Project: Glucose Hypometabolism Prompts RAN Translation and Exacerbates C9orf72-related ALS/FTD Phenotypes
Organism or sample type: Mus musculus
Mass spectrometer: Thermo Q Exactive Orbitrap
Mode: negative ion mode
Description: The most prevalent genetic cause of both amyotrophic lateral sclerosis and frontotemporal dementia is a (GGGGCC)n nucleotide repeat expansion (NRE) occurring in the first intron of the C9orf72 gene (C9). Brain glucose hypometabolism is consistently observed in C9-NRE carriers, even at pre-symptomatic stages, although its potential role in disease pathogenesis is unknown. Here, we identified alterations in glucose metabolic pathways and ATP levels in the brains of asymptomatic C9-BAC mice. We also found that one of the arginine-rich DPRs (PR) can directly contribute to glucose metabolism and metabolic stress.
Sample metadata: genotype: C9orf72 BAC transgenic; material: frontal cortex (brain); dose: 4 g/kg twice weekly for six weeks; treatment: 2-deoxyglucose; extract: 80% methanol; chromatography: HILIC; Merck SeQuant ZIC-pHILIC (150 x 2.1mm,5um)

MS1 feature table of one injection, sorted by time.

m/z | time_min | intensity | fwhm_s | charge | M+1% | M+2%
245.077 | 6.06 | 6.6e4 | 13 | - | - | -
125.900 | 6.06 | 5.4e4 | 20 | - | - | -
135.066 | 6.06 | 5.1e4 | 19 | - | - | -
141.011 | 6.06 | 2.4e4 | 49 | - | - | -
483.085 | 6.08 | 5.7e4 | 8 | - | - | -
305.099 | 6.08 | 4.2e4 | 13 | - | - | -
397.055 | 6.08 | 2.8e4 | 10 | - | - | -
137.035 | 6.10 | 2.4e5 | 19 | 1 | 8 | -
191.073 | 6.10 | 1.1e5 | 10 | - | - | -
401.082 | 6.10 | 6.5e4 | 10 | - | - | -
138.056 | 6.10 | 3.7e4 | 25 | - | - | -
190.077 | 6.10 | 3.1e4 | 8 | - | - | -
161.062 | 6.10 | 3.0e4 | 13 | - | - | -
133.052 | 6.10 | 2.3e4 | 64 | - | - | -
114.936 | 6.12 | 9.3e4 | 63 | - | - | -
152.986 | 6.14 | 8.5e4 | 13 | - | - | -
145.025 | 6.14 | 3.4e4 | 15 | - | - | -
300.041 | 6.14 | 2.6e4 | 20 | - | - | -
194.987 | 6.14 | 2.4e4 | 19 | - | - | -
141.023 | 6.14 | 2.3e4 | 9 | - | - | -
220.008 | 6.16 | 1.3e5 | 14 | - | - | -
457.058 | 6.16 | 6.9e4 | 18 | - | - | -
402.128 | 6.16 | 2.3e4 | 11 | - | - | -
177.023 | 6.16 | 2.1e4 | 10 | - | - | -
135.025 | 6.19 | 1.5e5 | 5 | - | - | -
195.052 | 6.19 | 2.7e4 | 11 | - | - | -
351.010 | 6.19 | 2.0e4 | 9 | - | - | -
309.025 | 6.21 | 1.2e5 | 13 | 1 | 11 | -
192.989 | 6.21 | 8.3e4 | 18 | - | - | -
451.040 | 6.21 | 6.5e4 | 13 | - | - | -
158.910 | 6.21 | 5.5e4 | 103 | - | - | -
533.074 | 6.21 | 5.0e4 | 13 | - | - | -
391.030 | 6.21 | 4.9e4 | 13 | - | - | -
609.061 | 6.21 | 2.6e4 | 13 | - | - | -
221.093 | 6.21 | 2.3e4 | 7 | - | - | -
180.030 | 6.21 | 2.0e4 | 96 | - | - | -
375.054 | 6.23 | 3.2e5 | 15 | 1 | 14 | -
191.082 | 6.23 | 2.6e5 | 10 | 1 | 11 | -
171.008 | 6.23 | 2.3e5 | 14 | 1 | 7 | 37
271.069 | 6.23 | 1.6e5 | 10 | - | - | -
294.993 | 6.23 | 5.5e4 | 16 | - | - | -
369.037 | 6.23 | 5.2e4 | 13 | - | - | -
346.119 | 6.23 | 4.8e4 | 14 | - | - | -
451.072 | 6.23 | 4.3e4 | 10 | - | - | -
125.900 | 6.23 | 4.1e4 | 9 | - | - | -
92.025 | 6.23 | 3.3e4 | 14 | - | - | -
198.027 | 6.23 | 2.9e4 | 10 | - | - | -
436.102 | 6.23 | 2.6e4 | 6 | - | - | -
316.982 | 6.23 | 2.5e4 | 8 | - | - | -
279.995 | 6.23 | 2.3e4 | 11 | - | - | -
112.922 | 6.23 | 2.3e4 | 55 | - | - | -
274.993 | 6.23 | 2.0e4 | 18 | - | - | -
114.056 | 6.25 | 1.3e5 | 46 | - | - | -
251.003 | 6.25 | 3.1e4 | 10 | - | - | -
139.007 | 6.25 | 3.0e4 | 19 | - | - | -
277.043 | 6.25 | 2.7e4 | 16 | - | - | -
172.061 | 6.25 | 2.5e4 | 151 | - | - | -
134.816 | 6.25 | 2.1e4 | 13 | - | - | -
212.002 | 6.27 | 2.4e5 | 14 | 1 | 9 | 5
157.013 | 6.27 | 5.0e4 | 20 | - | - | -
104.035 | 6.27 | 4.3e4 | 163 | - | - | -
135.021 | 6.27 | 3.5e4 | 14 | - | - | -
294.048 | 6.27 | 2.8e4 | 11 | - | - | -
233.008 | 6.27 | 2.7e4 | 20 | - | - | -
223.075 | 6.27 | 2.2e4 | 6 | - | - | -
504.139 | 6.27 | 2.1e4 | 10 | - | - | -
308.996 | 6.27 | 2.0e4 | 6 | - | - | -
397.036 | 6.29 | 5.0e4 | 18 | - | - | -
533.044 | 6.29 | 2.8e4 | 16 | - | - | -
309.047 | 6.29 | 2.3e4 | 15 | - | - | -
198.954 | 6.29 | 2.2e4 | 41 | - | - | -
549.049 | 6.29 | 2.0e4 | 11 | - | - | -
96.970 | 6.31 | 2.7e5 | 17 | - | - | -
98.967 | 6.31 | 1.0e5 | 14 | - | - | -
375.023 | 6.31 | 5.6e4 | 22 | - | - | -
276.931 | 6.31 | 3.6e4 | 37 | - | - | -
315.011 | 6.31 | 3.2e4 | 22 | - | - | -
258.921 | 6.31 | 2.9e4 | 39 | - | - | -
359.046 | 6.31 | 2.6e4 | 19 | - | - | -
183.006 | 6.31 | 2.5e4 | 18 | - | - | -
299.037 | 6.33 | 2.4e5 | 22 | - | - | -
321.019 | 6.33 | 8.2e4 | 23 | - | - | -
119.046 | 6.33 | 2.1e4 | 13 | - | - | -
336.993 | 6.33 | 2.0e4 | 20 | - | - | -
169.050 | 6.35 | 2.3e4 | 152 | - | - | -
134.895 | 6.35 | 2.2e4 | 10 | - | - | -
336.898 | 6.35 | 2.0e4 | 24 | - | - | -
146.908 | 6.38 | 1.7e5 | 20 | - | - | -
148.906 | 6.38 | 9.1e4 | 18 | - | - | -
170.833 | 6.38 | 7.3e4 | 13 | - | - | -
168.836 | 6.38 | 5.0e4 | 12 | - | - | -
172.830 | 6.38 | 3.9e4 | 13 | - | - | -
135.050 | 6.38 | 3.3e4 | 43 | - | - | -
132.868 | 6.38 | 2.1e4 | 9 | - | - | -
115.015 | 6.42 | 2.9e4 | 87 | - | - | -
204.970 | 6.44 | 2.5e4 | 30 | - | - | -
283.028 | 6.44 | 2.5e4 | 36 | - | - | -
246.981 | 6.47 | 4.5e4 | 31 | - | - | -
263.012 | 6.47 | 2.4e4 | 31 | - | - | -
381.009 | 6.49 | 3.2e4 | 26 | - | - | -
